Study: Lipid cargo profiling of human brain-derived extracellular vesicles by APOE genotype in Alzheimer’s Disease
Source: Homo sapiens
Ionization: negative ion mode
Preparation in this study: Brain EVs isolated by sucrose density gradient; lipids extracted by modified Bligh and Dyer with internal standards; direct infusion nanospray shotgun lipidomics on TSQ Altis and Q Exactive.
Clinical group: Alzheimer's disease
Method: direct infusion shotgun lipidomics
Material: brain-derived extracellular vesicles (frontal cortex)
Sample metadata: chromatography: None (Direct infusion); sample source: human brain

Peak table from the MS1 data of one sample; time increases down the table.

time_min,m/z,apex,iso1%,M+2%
3.21,652.970,4.2e4,-,-
3.21,695.911,4.0e4,-,-
3.21,615.341,4.0e4,-,-
3.21,913.585,3.5e4,-,-
3.21,779.160,3.3e4,-,-
3.22,931.521,3.7e4,-,-
3.22,653.286,3.4e4,-,-
3.23,678.910,5.2e4,-,-
3.23,659.553,4.7e4,-,-
3.23,888.672,4.5e4,-,-
3.23,834.567,3.9e4,-,-
3.23,886.610,3.9e4,-,-
3.23,756.959,3.8e4,-,-
3.24,796.564,4.8e4,-,-
3.25,774.966,4.3e4,-,-
3.25,804.940,4.2e4,-,-
3.25,837.854,4.0e4,-,-
3.26,876.433,5.6e4,-,-
3.26,762.524,5.3e4,-,-
3.26,768.570,4.1e4,-,-
3.27,667.947,7.5e4,-,-
3.27,746.545,5.6e4,-,-
3.27,713.496,4.4e4,-,-
3.27,571.970,4.3e4,-,-
3.27,736.489,4.0e4,-,-
3.27,565.370,3.7e4,-,-
3.29,584.953,8.1e4,-,-
3.29,706.943,5.0e4,-,-
3.29,625.958,5.0e4,-,-
3.29,653.965,4.7e4,-,-
3.30,608.954,8.1e4,-,-
3.30,926.430,5.4e4,-,-
3.30,563.337,4.8e4,-,-
3.30,786.891,4.3e4,-,-
3.30,677.955,3.9e4,-,-
3.30,605.972,3.5e4,-,-
3.30,892.537,3.3e4,-,-
3.31,558.957,1.0e5,-,-
3.31,739.006,5.6e4,-,-
3.31,575.446,5.2e4,-,-
3.31,576.450,4.3e4,-,-
3.31,605.384,4.0e4,-,-
3.31,567.447,3.9e4,-,-
3.31,724.969,3.9e4,-,-
3.31,793.537,3.6e4,-,-
3.31,853.954,3.1e4,-,-
3.31,578.276,4.8e4,-,-
3.31,693.949,3.8e4,-,-
3.31,884.096,3.7e4,-,-
3.32,575.959,6.7e4,-,-
3.32,788.946,6.5e4,-,-
3.32,990.929,6.4e4,-,-
3.32,576.319,5.6e4,-,-
3.32,711.957,5.2e4,-,-
3.32,779.581,5.2e4,-,-
3.32,776.866,5.1e4,-,-
3.32,601.499,5.0e4,-,-
3.32,712.990,5.0e4,-,-
3.32,867.598,4.9e4,-,-
3.32,598.434,4.6e4,-,-
3.32,587.974,4.4e4,-,-
3.32,728.907,4.1e4,-,-
3.32,719.453,3.9e4,-,-
3.32,740.502,3.7e4,-,-
3.33,741.945,8.2e4,-,-
3.33,627.454,5.5e4,-,-
3.33,893.937,5.1e4,-,-
3.33,591.420,4.7e4,-,-
3.33,820.515,4.6e4,-,-
3.33,761.903,4.3e4,-,-
3.33,555.337,4.3e4,-,-
3.33,868.840,3.8e4,-,-
3.34,762.508,6.0e4,-,-
3.34,858.662,5.1e4,-,-
3.34,940.833,3.6e4,-,-
3.35,634.950,7.1e4,-,-
3.35,626.448,4.7e4,-,-
3.35,676.968,3.9e4,-,-
3.35,551.957,3.8e4,-,-
3.35,822.932,3.1e4,-,-
3.36,567.952,7.6e4,-,-
3.36,695.962,5.0e4,-,-
3.36,581.968,4.7e4,-,-
3.36,622.960,4.0e4,-,-
3.37,646.959,4.6e4,-,-
3.37,811.900,3.7e4,-,-
3.38,643.450,1.0e5,-,-
3.38,660.451,9.0e4,-,-
3.38,641.950,7.8e4,-,-
3.38,700.942,5.2e4,-,-
3.38,557.150,4.2e4,-,-
3.38,909.429,3.8e4,-,-
3.38,774.966,3.3e4,-,-
3.40,858.930,1.2e5,82,-
3.40,919.946,3.8e4,-,-
3.41,958.925,1.1e5,-,-
3.41,793.441,7.9e4,-,-
3.41,640.348,7.8e4,-,-
3.41,841.937,6.1e4,-,-
3.41,663.390,5.4e4,-,-
3.41,810.442,5.0e4,-,-
3.41,628.914,4.4e4,-,-
3.41,661.447,4.1e4,-,-
3.41,770.939,4.0e4,-,-
3.41,565.370,3.9e4,-,-
3.41,653.303,3.7e4,-,-
3.42,903.646,1.2e5,-,-
3.42,655.444,1.0e5,-,-
3.42,776.563,9.8e4,37,-
3.42,890.936,9.3e4,-,-
3.42,975.925,8.9e4,-,-
3.42,743.444,8.7e4,-,-
3.42,599.382,7.5e4,-,-
3.42,586.962,6.7e4,-,-
3.42,931.523,6.5e4,-,-
3.42,824.944,6.3e4,-,-
3.42,941.925,6.3e4,-,-
3.42,717.944,6.3e4,-,-
3.42,683.477,6.0e4,-,-
3.42,910.942,5.7e4,-,-
3.42,607.327,5.5e4,-,-
3.42,601.955,5.3e4,-,-
3.42,608.980,5.2e4,-,-
3.42,818.535,5.1e4,-,-
3.42,786.892,5.1e4,-,-
3.42,800.869,5.0e4,-,-
3.42,581.436,5.0e4,-,-
3.42,886.894,5.0e4,-,-
3.42,786.816,4.9e4,-,-
3.42,919.642,4.6e4,-,-
3.42,779.160,4.6e4,-,-
3.42,913.585,4.3e4,-,-
3.42,853.953,4.0e4,-,-
3.42,752.562,3.9e4,-,-
3.43,577.459,6.2e4,-,-
3.43,959.427,5.1e4,-,-
3.43,704.948,4.7e4,-,-
3.45,762.510,5.2e4,-,-
3.45,861.645,9.8e4,-,-
3.45,874.657,8.6e4,-,-
3.45,909.933,8.2e4,-,-
3.45,802.518,7.6e4,-,-
3.45,878.606,6.7e4,-,-
3.45,764.525,6.5e4,-,-
3.45,775.570,5.3e4,-,-
3.45,817.539,5.2e4,-,-
3.45,724.990,5.1e4,121,-
3.45,704.498,4.6e4,-,-
3.45,746.515,4.2e4,-,-
3.45,602.368,3.9e4,-,-
3.45,670.946,3.6e4,-,-
3.46,842.595,4.6e4,-,-
3.46,834.625,4.5e4,-,-
3.46,582.285,3.5e4,-,-
3.47,976.427,3.3e4,-,-
3.48,672.883,4.0e4,-,-
3.48,786.891,3.9e4,-,-
3.50,567.410,3.5e4,-,-
3.52,606.966,4.6e4,-,-
3.52,659.552,4.0e4,-,-
3.52,653.303,2.9e4,-,-
3.53,892.536,3.5e4,-,-
3.54,878.607,4.8e4,-,-
3.55,820.566,1.1e5,-,-
3.55,758.937,9.4e4,-,-
3.55,941.925,7.3e4,-,-
3.55,653.966,5.7e4,-,-
3.55,762.524,5.0e4,-,-
3.55,553.971,4.9e4,-,-
3.55,676.968,4.7e4,-,-
3.55,834.566,4.7e4,-,-
3.55,737.956,4.5e4,-,-
3.55,804.519,4.5e4,-,-
3.55,565.369,4.4e4,-,-
3.55,866.861,4.2e4,-,-
3.55,940.833,4.1e4,-,-
3.55,870.853,4.1e4,-,-
3.55,793.537,3.3e4,-,-
3.55,853.953,3.3e4,-,-
3.56,845.650,1.0e5,-,-
3.56,850.094,5.8e4,-,-
3.56,837.586,5.1e4,-,-
3.56,587.974,4.1e4,-,-
3.56,919.946,4.0e4,-,-
3.56,602.367,3.7e4,-,-
3.56,574.480,3.2e4,-,-
3.57,576.319,4.4e4,-,-
3.58,606.985,2.9e4,-,-
3.58,554.956,1.1e5,-,-
3.58,725.998,8.7e4,70,-
3.58,712.990,7.6e4,-,-
3.58,774.532,7.0e4,-,-
3.58,693.473,6.6e4,-,-
3.58,691.442,6.6e4,-,-
3.58,635.359,6.5e4,-,-
3.58,774.966,6.3e4,-,-
3.58,727.509,5.6e4,-,-
3.58,581.436,5.1e4,-,-
3.58,868.840,5.0e4,-,-
3.58,630.562,4.9e4,-,-
